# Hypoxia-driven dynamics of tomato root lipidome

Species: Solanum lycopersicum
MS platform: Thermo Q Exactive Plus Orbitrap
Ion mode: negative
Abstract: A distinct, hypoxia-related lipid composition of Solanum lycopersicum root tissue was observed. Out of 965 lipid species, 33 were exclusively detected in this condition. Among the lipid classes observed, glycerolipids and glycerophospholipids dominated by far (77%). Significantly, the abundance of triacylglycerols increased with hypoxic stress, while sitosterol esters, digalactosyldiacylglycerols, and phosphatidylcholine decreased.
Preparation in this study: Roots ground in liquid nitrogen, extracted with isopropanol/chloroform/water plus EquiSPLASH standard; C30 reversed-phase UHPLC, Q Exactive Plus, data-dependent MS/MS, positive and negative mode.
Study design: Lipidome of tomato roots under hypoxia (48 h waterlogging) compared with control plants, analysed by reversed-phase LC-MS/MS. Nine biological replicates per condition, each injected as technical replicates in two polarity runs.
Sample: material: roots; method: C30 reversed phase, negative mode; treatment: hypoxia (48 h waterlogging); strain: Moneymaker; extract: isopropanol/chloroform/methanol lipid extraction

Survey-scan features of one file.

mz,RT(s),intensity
826.588,1173,1.1e5
780.597,1173,2.0e5
870.621,1174,8.3e4
303.898,1174,5.6e4
112.945,1175,1.8e5
299.919,1177,6.1e4
116.920,1178,4.0e5
103.039,1178,1.2e5
772.586,1178,2.5e5
231.931,1180,2.5e5
113.023,1180,2.2e5
810.602,1180,7.1e4
116.920,1181,3.6e5
112.945,1183,1.9e5
257.908,1183,7.5e4
248.960,1184,3.5e5
112.980,1185,2.0e5
113.024,1185,1.9e5
180.972,1185,8.6e4
112.945,1187,1.9e5
112.981,1187,1.8e5
527.447,1187,1.9e5
113.022,1188,1.3e5
271.016,1189,1.5e5
121.028,1190,1.5e5
112.946,1191,1.5e5
197.962,1191,8.8e4
113.925,1191,2.9e5
112.980,1191,2.0e5
867.636,1191,1.2e5
940.671,1191,7.5e4
872.683,1192,2.3e5
224.880,1192,1.6e5
128.034,1192,6.5e4
117.924,1194,6.5e4
160.892,1195,7.9e4
134.894,1196,2.4e5
113.023,1196,2.2e5
148.918,1196,5.6e4
258.901,1197,2.2e5
112.981,1197,2.0e5
112.980,1197,2.0e5
131.914,1197,1.5e5
146.921,1197,1.4e5
188.887,1197,6.9e4
100.945,1197,6.0e4
902.694,1198,3.4e5
113.925,1198,2.9e5
970.681,1198,7.7e4
294.950,1198,6.8e4
904.701,1198,6.7e4
113.925,1200,3.3e5
134.893,1200,2.7e5
764.602,1200,2.7e5
903.698,1200,2.3e5
117.918,1200,2.0e5
696.615,1200,1.9e5
793.560,1200,6.8e4
158.968,1200,5.4e4
112.981,1200,1.3e5
112.946,1201,1.8e5
200.858,1204,8.3e4
336.856,1205,7.2e4
160.917,1206,1.5e5
190.888,1206,1.0e5
113.024,1207,1.9e5
136.890,1207,8.9e4
160.978,1207,8.2e4
113.925,1208,3.1e5
113.022,1208,2.0e5
100.925,1208,2.0e5
974.722,1208,5.9e4
782.613,1210,7.4e4
555.478,1210,7.4e4
984.645,1210,7.3e4
101.923,1210,5.9e4
821.630,1210,3.3e5
671.488,1210,2.4e5
112.981,1210,2.1e5
112.945,1211,1.8e5
938.655,1211,1.4e5
794.613,1211,5.6e4
112.980,1212,2.0e5
138.018,1212,1.4e5
753.607,1212,5.9e4
113.023,1213,1.8e5
112.946,1214,1.4e5
651.536,1214,8.4e4
752.602,1214,1.2e5
113.024,1215,9.4e4
879.636,1216,5.6e4
684.615,1216,2.1e5
116.920,1223,4.5e5
810.593,1226,2.9e5
336.856,1226,6.6e4
113.925,1227,3.0e5
112.980,1227,2.1e5
112.946,1227,1.6e5
547.362,1227,8.1e4
142.928,1227,2.7e5
